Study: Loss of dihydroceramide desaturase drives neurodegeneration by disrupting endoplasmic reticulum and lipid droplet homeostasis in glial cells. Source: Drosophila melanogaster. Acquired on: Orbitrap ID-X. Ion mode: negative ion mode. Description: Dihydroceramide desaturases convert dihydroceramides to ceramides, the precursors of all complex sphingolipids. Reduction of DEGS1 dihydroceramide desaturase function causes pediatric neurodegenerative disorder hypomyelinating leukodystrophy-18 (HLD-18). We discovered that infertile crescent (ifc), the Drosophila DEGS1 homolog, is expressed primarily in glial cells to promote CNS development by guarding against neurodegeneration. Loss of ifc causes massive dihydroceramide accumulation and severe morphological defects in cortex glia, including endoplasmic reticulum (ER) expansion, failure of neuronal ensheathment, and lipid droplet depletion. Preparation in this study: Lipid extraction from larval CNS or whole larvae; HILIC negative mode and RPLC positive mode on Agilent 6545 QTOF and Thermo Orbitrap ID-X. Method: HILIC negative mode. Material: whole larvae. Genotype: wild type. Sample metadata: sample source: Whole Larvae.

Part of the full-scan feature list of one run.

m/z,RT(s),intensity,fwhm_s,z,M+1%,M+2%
688.495,69,1.3e4,13,-,-,-
112.052,70,8.6e4,4,-,-,-
136.017,70,7.7e4,4,-,-,-
147.085,70,3.8e4,4,-,-,-
256.037,70,2.6e4,5,2,25,-
83.025,70,1.7e5,9,1,4,-
93.035,70,1.3e5,5,1,7,-
85.030,70,1.1e5,4,-,-,-
92.027,70,9.1e4,5,1,8,-
186.114,70,5.5e4,4,1,18,-
114.056,70,4.5e4,4,-,-,-
480.311,70,1.8e4,4,-,-,-
125.024,70,1.6e4,7,-,-,-
96.009,70,1.4e4,7,-,-,-
172.958,70,1.2e4,5,-,-,-
597.306,70,1.2e4,9,1,49,-
76.970,71,1.4e5,2,-,-,-
88.040,71,9.3e4,2,-,-,-
201.125,71,7.3e4,4,1,15,-
145.087,71,4.0e4,5,-,-,-
157.052,71,3.6e4,5,-,-,-
474.263,71,1.9e4,3,-,-,-
842.558,71,1.6e4,3,-,-,-
130.931,71,1.4e4,4,-,-,-
91.022,71,1.4e5,3,-,-,-
98.025,71,6.4e4,5,-,-,-
191.129,71,5.7e4,5,-,-,-
164.978,71,2.5e4,4,-,-,-
110.940,71,2.0e4,7,-,-,-
132.020,71,1.6e4,4,-,-,-
136.052,71,1.6e4,9,-,-,-
110.025,71,1.4e4,7,-,-,-
107.050,71,1.4e4,8,-,-,-
112.040,71,1.2e4,8,-,-,-
120.057,71,1.2e4,9,-,-,-
135.945,72,1.2e5,2,-,-,-
112.052,72,7.5e4,4,-,-,-
99.020,72,6.9e4,4,1,15,-
107.025,72,2.5e4,5,-,-,-
225.008,72,2.4e4,3,-,-,-
106.041,72,2.2e4,5,-,-,-
311.295,72,1.9e4,4,-,-,-
103.040,72,1.8e5,4,-,-,-
222.044,72,5.4e4,3,-,-,-
129.092,72,4.0e4,4,-,-,-
162.023,72,3.3e4,3,-,-,-
93.001,72,2.8e4,17,-,-,-
141.021,72,2.3e4,4,-,-,-
93.046,72,2.0e4,3,-,-,-
192.034,72,1.9e4,3,-,-,-
150.056,72,1.8e4,4,-,-,-
346.162,72,1.8e4,3,-,-,-
82.030,72,1.7e4,6,-,-,-
438.262,72,1.4e4,2,-,-,-
163.017,72,1.4e4,2,-,-,-
130.041,72,1.4e4,9,-,-,-
167.035,73,8.1e4,2,-,-,-
137.036,73,7.2e4,4,-,-,-
96.977,73,3.5e4,7,-,-,-
137.024,73,1.8e4,2,-,-,-
133.006,73,1.3e4,3,-,-,-
115.040,73,1.1e5,2,-,-,-
190.051,73,9.0e4,3,-,-,-
178.087,73,6.3e4,2,-,-,-
582.343,73,6.0e4,3,1,40,-
319.133,73,2.9e4,2,-,-,-
102.056,73,2.7e4,3,-,-,-
422.232,73,1.8e4,3,-,-,-
460.328,73,1.2e4,2,-,-,-
117.056,74,1.6e5,2,-,-,-
187.109,74,1.2e5,2,-,-,-
131.071,74,1.1e5,2,-,-,-
554.311,74,1.1e5,2,1,25,-
217.119,74,6.7e4,2,-,-,-
556.326,74,6.0e4,2,1,36,-
173.489,74,6.0e4,3,-,-,-
213.124,74,5.1e4,2,-,-,-
580.327,74,4.9e4,2,1,31,-
133.051,74,4.7e4,3,-,-,-
528.295,74,4.5e4,2,-,-,-
355.096,74,4.4e4,2,-,-,-
400.220,74,4.3e4,2,-,-,-
134.047,74,4.2e4,18,-,-,-
221.093,74,3.7e4,2,-,-,-
747.674,74,3.4e4,2,3,86,-
192.067,74,3.2e4,3,-,-,-
201.113,74,3.1e4,2,-,-,-
258.146,74,2.8e4,2,-,-,-
252.088,74,2.6e4,2,-,-,-
840.001,74,2.2e4,2,3,228,-
267.147,74,2.2e4,2,-,-,-
313.099,74,2.1e4,3,-,-,-
176.039,74,2.1e4,5,-,-,-
215.129,74,2.0e4,2,-,-,-
293.115,74,2.0e4,2,-,-,-
251.104,74,1.7e4,2,-,-,-
201.088,74,1.7e4,2,-,-,-
358.198,74,1.6e4,3,-,-,-
165.032,74,1.5e4,2,-,-,-
552.332,74,1.2e4,2,-,-,-
